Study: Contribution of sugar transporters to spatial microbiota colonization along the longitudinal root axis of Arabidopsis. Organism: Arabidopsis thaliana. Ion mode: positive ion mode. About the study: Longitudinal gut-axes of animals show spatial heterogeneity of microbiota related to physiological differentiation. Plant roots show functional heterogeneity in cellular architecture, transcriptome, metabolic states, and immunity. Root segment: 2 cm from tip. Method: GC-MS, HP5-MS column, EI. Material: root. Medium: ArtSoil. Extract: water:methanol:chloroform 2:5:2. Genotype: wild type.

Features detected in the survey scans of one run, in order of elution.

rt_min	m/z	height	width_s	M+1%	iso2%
13.62	292.126	3.6e3	2	-	-
13.62	292.130	3.4e3	2	-	-
13.62	221.078	3.0e3	3	-	-
13.63	355.060	2.8e3	3	33	-
13.64	171.071	7.5e3	3	20	-
13.64	99.035	2.7e3	4	-	-
13.66	117.036	2.3e3	3	-	-
13.67	392.164	2.1e3	3	-	-
13.72	218.079	2.3e3	3	-	-
13.74	372.151	2.3e3	2	-	-
13.74	255.114	2.2e3	2	-	-
13.75	205.095	5.1e3	2	-	-
13.75	189.073	3.2e3	2	-	-
13.75	206.094	2.6e3	2	-	-
13.76	133.042	4.2e3	2	-	-
13.76	209.023	3.4e3	2	-	-
13.76	339.030	3.1e3	1	36	-
13.76	359.051	2.1e3	2	-	-
13.76	266.994	1.5e4	2	25	21
13.76	474.992	1.2e4	2	47	32
13.76	324.980	1.1e4	2	33	-
13.76	295.095	7.8e3	2	-	-
13.76	326.966	7.1e3	2	-	-
13.76	208.028	4.9e3	2	-	-
13.76	384.946	4.2e3	2	40	36
13.76	489.045	4.0e3	2	49	41
13.76	265.017	3.8e3	2	28	-
13.76	413.046	3.6e3	2	-	-
13.76	339.027	2.8e3	3	-	-
13.76	248.982	2.7e3	3	-	-
13.76	296.097	2.7e3	2	-	-
13.76	205.047	2.7e3	1	-	-
13.77	458.962	1.3e4	2	47	35
13.77	415.031	5.4e3	2	-	-
13.77	327.964	2.0e3	2	-	-
13.77	651.128	2.0e3	2	-	-
13.77	279.064	2.0e3	2	30	-
13.77	117.024	2.3e3	2	-	-
13.80	299.064	2.3e3	3	-	-
13.80	270.101	2.0e3	2	-	-
